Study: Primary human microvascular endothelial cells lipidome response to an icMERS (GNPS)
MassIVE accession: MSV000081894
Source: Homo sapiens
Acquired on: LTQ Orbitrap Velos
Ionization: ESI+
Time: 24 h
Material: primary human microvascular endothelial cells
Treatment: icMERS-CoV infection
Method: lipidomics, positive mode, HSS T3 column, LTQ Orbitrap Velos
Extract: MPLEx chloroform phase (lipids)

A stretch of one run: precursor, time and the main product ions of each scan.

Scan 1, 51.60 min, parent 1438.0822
m/z	rel_int
706.626	94
707.612	6
720.644	13
732.623	100
733.604	6
746.669	13
889.676	5
915.702	7
1379.150	4

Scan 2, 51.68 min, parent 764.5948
m/z	rel_int
184.040	69
526.370	7
577.768	4
578.812	5
579.605	55
623.568	100
706.615	84
746.658	4

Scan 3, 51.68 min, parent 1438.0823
m/z	rel_int
98.984	5
124.999	15
184.073	100
185.076	12

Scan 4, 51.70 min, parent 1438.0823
m/z	rel_int
706.701	83
707.610	89
708.573	17
720.645	11
721.642	13
732.701	85
733.620	100
734.593	21
746.632	11
747.637	14
748.648	3
889.666	4
890.683	6
915.693	4
916.711	6
1380.045	7
1381.076	3

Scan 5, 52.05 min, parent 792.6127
m/z	rel_int
184.099	7
605.655	15
606.676	17
607.639	100
651.615	7
707.641	3
733.590	6
734.641	14

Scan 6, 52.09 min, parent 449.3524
m/z	rel_int
99.086	16
100.112	8
123.091	7
125.142	5
141.164	56
142.143	41
143.130	10
149.159	5
151.092	7
179.232	7
289.143	27
290.203	56
291.142	56
307.315	8
308.190	19
309.223	24
365.410	5
391.424	12
393.356	5
413.473	17
431.472	100
432.408	5

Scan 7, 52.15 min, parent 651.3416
m/z	rel_int
277.341	8
295.283	64
322.007	34
595.272	8
632.731	6
634.231	100

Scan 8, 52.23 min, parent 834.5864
m/z	rel_int
184.064	100
185.052	26
186.065	9
309.290	7
649.581	18
747.654	9
816.832	4

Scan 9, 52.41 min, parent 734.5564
m/z	rel_int
184.120	100
185.061	27
186.074	11

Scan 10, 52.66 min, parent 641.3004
m/z	rel_int
249.241	3
267.234	53
339.990	22
585.472	5
622.813	6
624.192	100

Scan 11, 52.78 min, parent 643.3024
m/z	rel_int
267.334	35
340.142	7
341.076	4
342.146	12
624.608	5
625.671	36
626.351	100

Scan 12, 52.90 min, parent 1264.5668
m/z	rel_int
307.237	61
308.322	21
309.269	100
310.352	67
311.243	22
351.307	14
352.256	7
353.099	15
530.823	7
557.633	7
614.452	7
725.637	9
782.767	45
783.769	53
856.671	10
921.699	8
981.802	8
1009.622	8
1061.786	32
1185.724	7
1247.033	52
1247.946	7

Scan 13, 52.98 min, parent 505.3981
m/z	rel_int
123.150	5
137.072	3
177.141	3
223.189	4
251.103	4
324.196	5
347.431	4
365.386	4
379.456	4
392.411	20
393.377	4
445.459	5
446.419	5
447.507	10
448.770	4
449.472	22
469.496	8
475.437	9
487.456	100
488.493	11

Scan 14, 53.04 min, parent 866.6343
m/z	rel_int
184.006	25
297.332	4
680.683	3
681.619	100
735.633	10
808.629	25
848.616	7

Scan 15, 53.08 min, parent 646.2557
m/z	rel_int
270.222	9
283.300	6
299.253	5
309.372	13
312.363	6
364.310	23
365.078	5
377.267	5
405.471	5
419.371	7
548.769	6
561.617	5
566.963	5
587.690	7
603.670	6
609.614	6
610.675	14
627.628	46
628.614	100
629.219	21
629.825	7
637.599	6

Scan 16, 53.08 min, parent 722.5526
m/z	rel_int
184.081	83
185.056	23
186.073	8
359.272	26
361.338	17
362.282	55
364.267	100
581.518	5
598.533	8
662.485	8
704.548	26

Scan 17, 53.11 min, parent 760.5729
m/z	rel_int
184.035	100
185.032	26
186.026	10

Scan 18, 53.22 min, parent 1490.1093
m/z	rel_int
732.667	89
733.641	81
746.681	12
747.685	11
758.698	100
759.653	94
772.705	14
773.701	12
915.752	5
916.740	4
941.740	6
942.765	6
1432.210	8

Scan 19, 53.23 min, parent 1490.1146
m/z	rel_int
732.641	92
746.677	14
758.653	100
772.686	14
915.703	6
941.714	5
1431.106	5

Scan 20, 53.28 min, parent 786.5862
m/z	rel_int
124.999	3
184.073	100
185.076	22
186.077	10

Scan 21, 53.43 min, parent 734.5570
m/z	rel_int
184.113	100
185.068	27
186.077	11

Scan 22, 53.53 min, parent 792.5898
m/z	rel_int
184.080	87
605.692	12
606.695	18
607.656	96
649.628	8
650.660	23
651.622	100

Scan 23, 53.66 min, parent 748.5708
m/z	rel_int
184.058	100
185.056	25
186.054	8
359.273	6
361.310	3
362.264	4
387.330	3
388.262	16
390.273	28
624.678	5
730.570	12

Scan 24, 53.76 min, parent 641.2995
m/z	rel_int
267.218	55
339.954	20
622.871	6
624.244	100

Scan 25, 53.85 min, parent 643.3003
m/z	rel_int
267.317	42
268.331	15
269.324	13
340.066	7
341.141	4
342.075	11
625.606	49
626.322	100

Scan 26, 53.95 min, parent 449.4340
m/z	rel_int
137.174	10
141.114	14
151.168	11
197.196	12
211.180	15
225.180	20
239.203	18
253.246	20
267.236	26
281.231	24
290.195	14
291.249	20
295.232	22
309.297	28
323.304	31
337.354	17
351.333	19
365.346	25
379.362	17
393.404	15
403.478	18
431.432	100

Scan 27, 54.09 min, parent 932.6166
m/z	rel_int
281.297	14
295.265	11
308.074	20
309.193	25
504.358	13
505.479	12
526.399	15
544.393	14
608.272	14
655.675	20
692.516	17
787.678	19
833.014	18
856.673	18
872.618	65
873.612	22
874.728	17
886.586	14
898.908	17
914.164	24
914.892	100
915.814	34

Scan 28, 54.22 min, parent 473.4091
m/z	rel_int
89.041	5
113.132	4
135.005	39
135.968	14
136.999	12
201.111	4
202.102	3
203.139	3
247.186	15
248.157	23
249.120	22
351.396	5
360.325	60
361.289	100
417.198	24
455.454	11

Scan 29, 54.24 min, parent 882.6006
m/z	rel_int
184.145	17
478.438	16
502.452	21
504.423	21
541.693	10
600.380	17
602.567	11
625.500	7
626.406	12
697.602	18
699.686	8
763.529	8
795.641	22
822.659	100
823.703	74
824.782	13
846.669	15
847.785	23
848.788	46
864.261	19
864.868	97
865.702	8

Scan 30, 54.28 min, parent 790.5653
m/z	rel_int
184.099	11
605.591	100
649.565	51

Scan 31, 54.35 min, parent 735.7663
m/z	rel_int
124.999	5
184.073	100
185.077	8
186.077	4
368.388	70
369.391	67

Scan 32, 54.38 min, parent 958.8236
m/z	rel_int
307.194	13
308.341	18
309.238	17
311.305	14
337.354	16
368.442	24
609.630	23
611.667	19
652.750	19
690.515	14
692.639	18
718.627	18
757.690	33
787.708	20
898.700	38
913.359	23
923.752	25
924.902	21
929.368	15
940.737	100
941.801	50
958.818	77

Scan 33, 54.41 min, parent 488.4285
m/z	rel_int
159.093	3
236.271	5
250.311	17
284.248	4
365.393	4
432.475	15
470.407	26
471.480	100

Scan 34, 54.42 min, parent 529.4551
m/z	rel_int
189.191	5
193.117	3
202.141	3
217.202	15
220.218	7
221.236	6
389.476	4
473.372	6
483.657	3
511.462	100
512.298	9

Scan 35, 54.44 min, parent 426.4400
m/z	rel_int
155.135	15
179.021	54
195.122	14
247.126	63
259.189	82
261.139	83
263.214	25
277.316	10
300.165	27
329.151	88
342.396	13
345.222	11
347.205	12
356.316	19
365.255	11
366.445	12
384.424	12
396.480	36
397.363	12
399.321	10
408.437	100
409.387	96

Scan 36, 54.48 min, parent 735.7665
m/z	rel_int
184.073	85
185.076	13
368.388	100

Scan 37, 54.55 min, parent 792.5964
m/z	rel_int
184.080	48
607.611	14
651.596	100

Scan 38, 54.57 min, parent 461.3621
m/z	rel_int
83.097	7
85.121	44
97.058	3
99.078	47
141.087	83
149.097	16
155.127	64
167.079	5
287.823	4
289.113	100
302.341	9
303.184	87
307.164	48
321.171	41
403.471	3
405.481	3
442.766	6
443.460	27

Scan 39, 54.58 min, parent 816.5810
m/z	rel_int
184.066	28
550.490	4
630.834	5
631.681	100
675.604	27

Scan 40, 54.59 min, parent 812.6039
m/z	rel_int
183.996	100
185.039	19
186.031	6
207.928	4
605.637	5
627.511	6
714.701	4
725.627	5
753.472	18

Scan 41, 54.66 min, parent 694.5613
m/z	rel_int
184.073	100
185.076	27
186.077	13

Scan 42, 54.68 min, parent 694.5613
m/z	rel_int
184.050	100
185.041	31
186.031	13
638.473	4
676.549	4
677.598	6

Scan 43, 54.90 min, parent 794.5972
m/z	rel_int
184.023	100
185.020	18
186.038	4
611.547	6
653.590	8
735.523	37

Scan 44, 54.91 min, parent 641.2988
m/z	rel_int
267.244	37
309.297	62
333.291	4
339.961	19
477.297	3
529.359	5
583.391	4
584.399	16
585.357	86
605.657	4
622.770	23
624.085	100

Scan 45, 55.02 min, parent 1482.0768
m/z	rel_int
716.595	73
717.581	61
730.712	14
734.632	38
735.614	69
736.655	73
737.716	25
746.617	43
747.624	82
748.613	100
749.686	50
750.673	22
761.669	16
762.694	9
766.659	65
767.683	98
780.619	13
781.705	8
932.690	8
949.799	8
950.846	7
1424.173	8

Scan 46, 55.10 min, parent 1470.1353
m/z	rel_int
98.984	5
124.999	12
184.073	100
185.076	15
186.077	4

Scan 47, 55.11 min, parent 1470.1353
m/z	rel_int
734.772	56
735.707	100
736.642	55
748.711	8
749.720	14
750.693	8
918.839	6
919.780	4
1411.190	5

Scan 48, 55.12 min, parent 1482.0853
m/z	rel_int
716.601	64
730.723	8
734.641	46
735.663	100
736.671	50
746.642	63
747.659	100
748.629	67
749.598	14
750.692	11
760.804	7
761.685	12
762.672	7
766.644	60
780.743	7
899.696	6
918.869	6
919.763	6
930.709	6
931.874	6
949.675	7
1423.212	13

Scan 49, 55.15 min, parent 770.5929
m/z	rel_int
184.074	100
185.048	27
186.092	11
629.571	5
727.526	23

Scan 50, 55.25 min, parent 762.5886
m/z	rel_int
184.088	100
185.082	26
186.067	10

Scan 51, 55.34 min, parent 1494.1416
m/z	rel_int
734.635	52
735.630	89
736.585	46
748.613	8
749.646	13
750.665	7
760.672	55
761.657	100
762.617	56
774.634	7
775.668	14
776.673	8
918.683	5
919.698	4
944.713	6
945.739	5
1437.123	9

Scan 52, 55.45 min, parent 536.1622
m/z	rel_int
147.065	16
149.044	45
167.055	5
221.084	14
223.063	10
225.042	4
239.094	4
281.050	100
299.061	69
326.965	13
341.017	16
344.975	16
355.069	3
359.027	10
415.035	53
503.108	3

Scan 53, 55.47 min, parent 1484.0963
m/z	rel_int
692.507	14
717.656	8
718.702	100
719.741	61
720.751	13
732.713	19
733.958	14
749.420	12
766.740	52
767.640	62
769.666	49
781.531	11
852.814	14
884.880	15
908.572	8
934.541	9
949.760	8
950.518	12
953.026	16
1125.848	17
1425.793	22
1476.061	13

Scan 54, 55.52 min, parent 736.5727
m/z	rel_int
184.073	100
185.076	25
186.077	10

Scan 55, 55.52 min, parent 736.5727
m/z	rel_int
184.077	100
185.071	28
186.047	11

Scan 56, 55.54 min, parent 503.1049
m/z	rel_int
147.065	37
149.044	100
167.055	13
221.084	22
239.094	7
281.050	82
299.061	54
326.965	31
341.017	15
344.976	37
359.027	11
415.036	13

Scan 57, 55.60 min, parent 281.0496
m/z	rel_int
265.019	7
266.019	1
266.999	1
281.050	100

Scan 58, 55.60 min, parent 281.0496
m/z	rel_int
81.100	4
101.103	4
107.094	6
137.150	8
149.163	6
150.040	6
151.106	16
205.148	18
206.139	25
207.058	100
207.933	6
216.998	4
225.159	3
235.158	8
249.187	7
263.294	33
271.775	5

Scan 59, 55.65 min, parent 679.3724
m/z	rel_int
305.308	18
322.026	40
323.305	89
623.424	22
660.815	7
662.243	100

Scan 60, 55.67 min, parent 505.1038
m/z	rel_int
147.065	41
149.045	100
150.044	15
151.041	26
163.016	18
167.055	16
221.084	19
223.080	10
239.096	9
281.050	45
282.051	17
283.047	50
299.061	26
300.062	12
301.057	40
328.962	31
343.015	17
345.973	12
346.973	33
361.025	13
417.034	49
445.270	38
